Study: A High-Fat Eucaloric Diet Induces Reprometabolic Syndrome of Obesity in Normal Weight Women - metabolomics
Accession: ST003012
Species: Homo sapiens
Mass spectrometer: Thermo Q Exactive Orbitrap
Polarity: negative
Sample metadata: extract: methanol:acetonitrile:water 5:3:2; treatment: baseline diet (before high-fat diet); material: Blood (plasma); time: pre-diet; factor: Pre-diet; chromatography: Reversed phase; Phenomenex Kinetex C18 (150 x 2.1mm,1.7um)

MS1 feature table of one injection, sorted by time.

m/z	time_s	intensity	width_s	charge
267.100	176	1.5e5	16	-
65.059	176	1.5e5	3	-
594.376	176	1.3e5	34	-
375.319	176	1.2e5	3	-
657.336	176	1.2e5	10	-
185.070	176	1.2e5	13	-
702.598	176	1.1e5	10	-
159.942	176	9.7e4	3	-
262.085	176	8.1e4	4	-
351.203	176	7.3e4	3	-
155.001	176	3.5e5	10	-
700.529	176	2.6e5	15	-
242.105	176	1.5e5	5	-
242.176	176	1.4e5	2	-
332.138	176	1.3e5	8	-
116.893	176	1.1e5	8	-
295.143	176	9.9e4	4	-
284.127	176	9.8e4	3	-
752.560	176	9.0e4	7	-
94.979	176	8.2e4	2	-
730.629	176	1.6e5	2	-
135.038	176	1.6e5	18	-
101.034	176	9.6e4	27	-
535.412	176	7.6e4	2	-
191.093	177	3.0e5	20	-
179.057	177	2.5e5	21	-
282.111	177	1.7e5	14	-
154.061	177	1.7e5	24	-
179.093	177	1.6e5	4	-
106.069	177	1.3e5	5	-
244.084	177	1.3e5	30	-
84.021	177	1.2e5	8	-
162.041	177	1.2e5	7	-
236.094	177	1.2e5	7	-
265.096	177	1.0e5	5	-
154.040	177	9.7e4	8	-
139.061	177	9.1e4	13	-
211.082	177	9.0e4	2	-
231.100	177	1.7e5	26	-
807.604	177	1.7e5	3	-
320.271	177	1.6e5	2	-
190.062	177	1.4e5	51	-
613.560	177	1.3e5	4	-
162.086	177	1.1e5	11	-
206.076	177	1.0e5	10	-
259.095	177	7.5e4	3	-
323.221	177	3.4e5	3	-
65.060	177	3.2e5	2	-
729.626	177	2.4e5	3	-
374.282	177	1.4e5	2	-
65.171	177	1.2e5	2	-
209.058	177	1.1e5	3	-
315.254	178	3.7e5	2	-
337.236	178	3.4e5	4	-
533.455	178	2.6e5	2	-
158.975	178	1.7e5	13	-
495.318	178	1.4e5	3	-
540.436	178	1.4e5	8	-
353.281	178	1.4e5	2	-
175.081	178	8.0e4	2	-
181.051	178	2.5e5	15	-
114.008	178	1.2e5	3	-
294.111	178	1.0e5	6	-
280.095	178	9.1e4	4	-
573.453	178	7.6e4	2	-
559.471	178	1.7e5	2	-
194.049	178	1.3e5	16	-
87.839	178	1.2e5	2	-
309.175	178	1.2e5	2	-
141.029	178	1.1e5	10	-
137.939	178	1.0e5	20	-
755.642	178	3.1e5	3	1
96.008	178	2.8e5	49	-
833.619	178	2.0e5	3	-
317.226	178	1.5e5	2	-
724.527	178	8.9e4	3	-
70.312	179	3.7e5	3	-
67.950	179	3.0e5	2	-
349.236	179	3.0e5	4	-
585.488	179	2.3e5	2	-
400.297	179	1.7e5	2	-
379.297	179	1.6e5	4	-
133.014	179	1.2e5	3	-
246.100	179	1.2e5	18	-
68.062	179	1.2e5	2	-
106.046	179	1.1e5	2	-
186.066	179	8.7e4	2	-
148.014	179	8.4e4	3	-
341.270	179	1.6e5	2	-
689.522	179	1.1e5	2	-
67.950	179	1.0e5	3	-
139.061	179	1.2e5	9	-
346.286	179	1.2e5	2	-
148.070	180	2.5e5	24	-
151.061	180	2.3e5	18	-
449.364	180	1.2e5	5	-
242.176	180	1.2e5	2	-
887.558	180	8.9e4	6	-
94.979	180	8.7e4	3	-
214.073	180	3.9e5	62	-
363.252	180	2.5e5	4	-
222.078	180	1.9e5	13	-
217.084	180	1.6e5	23	-
203.104	180	1.4e5	9	-
317.127	180	1.3e5	8	-
256.132	180	1.2e5	6	-
117.931	180	1.1e5	8	-
156.030	180	1.1e5	4	-
238.110	180	9.7e4	7	-
171.030	180	8.4e4	6	-
245.116	180	1.3e5	13	-
263.105	180	1.1e5	8	-
116.914	180	7.5e4	3	-
551.363	181	1.3e5	9	-
816.578	181	1.2e5	8	-
106.028	181	9.1e4	4	-
521.391	181	8.1e4	3	-
611.384	181	3.8e5	32	-
254.116	181	3.4e5	46	-
255.100	181	2.5e5	9	-
166.061	181	2.3e5	39	-
189.089	181	2.2e5	61	-
257.116	181	2.1e5	9	-
139.050	181	2.1e5	10	-
270.111	181	1.8e5	10	-
176.046	181	1.6e5	57	-
137.082	181	1.5e5	19	-
178.073	181	1.5e5	15	-
319.143	181	1.4e5	14	-
262.085	181	1.3e5	4	-
244.084	181	1.3e5	8	-
779.571	181	1.2e5	26	-
145.059	181	1.2e5	9	-
890.592	181	1.1e5	5	-
137.071	181	1.1e5	3	-
106.046	181	8.6e4	2	-
229.073	181	7.5e4	3	-
199.062	181	1.7e5	14	-
206.068	181	1.1e5	47	-
140.024	182	8.5e4	7	-
591.464	182	1.1e5	4	-
780.573	182	6.9e4	3	-
125.034	182	3.1e5	82	-
180.033	182	2.8e5	28	-
242.116	182	2.8e5	5	-
329.288	182	2.4e5	4	-
362.286	182	2.1e5	4	-
835.533	182	1.9e5	12	-
290.116	182	1.4e5	8	-
861.550	182	1.4e5	14	-
203.068	182	1.3e5	46	-
151.070	182	1.1e5	47	-
185.027	182	9.8e4	7	-
778.562	182	9.1e4	5	-
204.052	182	8.7e4	3	-
309.174	182	8.4e4	3	-
239.069	182	8.3e4	2	-
389.276	182	7.9e4	4	-
279.233	182	7.8e4	3	-
265.148	183	4.0e5	34	-
593.373	183	3.1e5	7	1
722.514	183	2.9e5	12	-
135.944	183	2.8e5	34	-
701.595	183	2.3e5	13	1
389.336	183	2.0e5	5	-
267.233	183	1.6e5	2	-
671.351	183	1.6e5	20	1
451.325	183	1.4e5	4	-
657.335	183	1.4e5	5	-
285.083	183	1.4e5	5	-
701.537	183	1.3e5	19	-
87.839	183	1.3e5	6	-
866.584	183	1.3e5	10	-
340.204	183	1.3e5	32	-
449.295	183	1.2e5	12	-
241.217	183	1.2e5	6	-
375.319	183	1.1e5	7	-
785.671	183	1.1e5	4	-
239.060	183	1.1e5	27	-
580.360	183	1.1e5	16	-
493.390	183	9.4e4	4	-
852.568	183	8.6e4	5	-
97.328	183	8.4e4	4	-
201.957	183	7.8e4	7	-
116.034	183	7.7e4	4	-
140.985	183	1.0e5	19	-
688.582	183	9.3e4	21	-
365.219	183	8.3e4	5	-
294.111	183	7.9e4	6	-
115.039	183	8.5e4	7	-
121.998	184	1.0e5	3	-
101.034	184	7.3e4	2	-
126.066	184	7.3e4	2	-
159.050	185	6.6e4	2	-
211.081	185	9.3e4	4	-
106.028	185	9.1e4	6	-
212.077	185	7.8e4	2	-
254.080	185	7.5e4	4	-
295.143	185	6.7e4	4	-
160.087	186	1.3e5	5	-
